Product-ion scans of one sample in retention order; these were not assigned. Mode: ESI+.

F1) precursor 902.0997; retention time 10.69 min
197.1107 12
200.1144 9
203.1306 13
233.1818 9
388.2481 10
417.2543 12
649.4075 16
765.5002 10
881.5751 10
902.0948 100

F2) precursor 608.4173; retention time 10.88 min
99.0850 8
162.9968 5
176.0438 6
226.9494 5
307.1526 5
324.2593 5
345.0350 5
428.2386 6
523.1949 5
608.4205 100

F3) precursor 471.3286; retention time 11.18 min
120.0429 11
162.9993 13
172.0960 15
179.1059 9
184.1125 10
205.1222 9
219.0594 11
406.3092 10
429.1932 12
471.3301 100

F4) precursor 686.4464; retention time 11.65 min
54.0408 22
87.0449 45
213.0085 22
255.1634 20
293.2903 22
365.7187 22
417.2478 30
510.3262 23
683.4349 50
686.4430 100

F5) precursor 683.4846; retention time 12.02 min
313.2744 9
314.2914 7
408.7701 7
457.3143 6
501.8083 6
552.3455 6
557.3555 6
615.4969 100
616.4988 45
617.5075 13

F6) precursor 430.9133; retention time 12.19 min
90.9765 35
107.9660 16
158.9648 73
177.0130 24
226.9519 31
365.1051 100
366.1095 17
428.3024 14
429.2774 15
429.3158 27

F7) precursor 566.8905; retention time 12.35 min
90.9798 20
104.9965 17
156.9886 16
158.9649 77
161.0190 45
162.9999 16
177.0133 19
226.9525 100
327.3358 19
365.1096 16

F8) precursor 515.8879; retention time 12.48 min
90.9757 35
107.9647 40
134.0868 29
158.9676 48
159.9653 35
177.0128 100
226.9506 49
267.0511 30
311.1143 30
365.1022 29

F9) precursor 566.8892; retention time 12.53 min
90.9771 53
92.9866 19
129.9895 19
139.8471 16
158.9645 100
176.9817 18
177.0143 24
226.9523 75
264.2708 27
280.9663 16

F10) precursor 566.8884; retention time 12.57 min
90.9772 20
158.9643 50
159.9733 16
162.9970 17
177.0142 20
188.9396 17
226.9530 100
284.2958 16
365.1033 27
563.3309 16

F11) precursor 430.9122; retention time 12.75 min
90.9792 61
148.9854 14
158.9640 100
162.9980 20
226.9511 53
234.2025 15
320.2413 15
365.1014 70
366.0997 18
429.3076 21

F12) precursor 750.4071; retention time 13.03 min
90.9790 5
226.9489 5
247.2077 5
694.3489 8
709.3801 100
710.3815 65
711.3776 60
712.3750 19
713.3857 7
747.4826 5

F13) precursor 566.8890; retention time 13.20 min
90.9760 27
107.0159 15
158.9642 98
163.0000 34
177.0139 23
226.9509 100
294.9416 15
343.2208 24
365.1058 31
565.3415 17

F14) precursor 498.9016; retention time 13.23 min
90.9770 47
123.0453 10
158.9638 100
162.9953 18
172.0995 11
184.8883 11
208.0939 17
226.9531 59
365.1064 51
457.2753 12

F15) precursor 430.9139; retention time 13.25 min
90.9772 84
153.0998 13
158.9658 42
177.0110 24
226.9523 63
365.1060 100
366.1124 34
428.3096 13
429.2812 32
429.3108 29

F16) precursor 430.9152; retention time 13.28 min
90.9766 40
158.9647 100
161.0163 27
162.9949 13
226.9514 44
227.0279 13
365.1023 97
366.1105 25
429.2793 20
429.3710 13

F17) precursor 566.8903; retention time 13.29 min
90.9780 31
136.8895 10
158.9636 49
162.9978 15
177.0161 15
191.0233 11
224.1321 10
226.9517 100
229.1235 10
267.0460 16

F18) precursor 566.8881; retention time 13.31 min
90.9788 16
107.9683 15
158.9648 70
177.0193 15
226.9505 100
226.9833 12
267.0457 24
284.2914 15
343.2258 15
365.1011 27

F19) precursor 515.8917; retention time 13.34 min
107.9663 55
133.8202 36
158.9653 100
175.0360 57
177.0128 50
226.9502 63
243.9456 55
255.0597 39
315.2005 49
367.1146 37

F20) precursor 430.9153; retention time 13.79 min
90.9771 58
107.9680 12
158.9644 100
161.0201 21
182.9684 10
226.9528 31
365.1056 76
410.3270 9
429.2780 17
429.3224 20

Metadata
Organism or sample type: Homo sapiens
Acquired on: maXis
Study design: Untargeted LC-MS metabolomics of human breast milk samples to detect maternal drugs and dietary compounds in milk. The runs are milk samples from mothers plus blanks; there is no experimental group design.
Method: RPLC positive mode, maXis impact HD
Material: breast milk
Dataset: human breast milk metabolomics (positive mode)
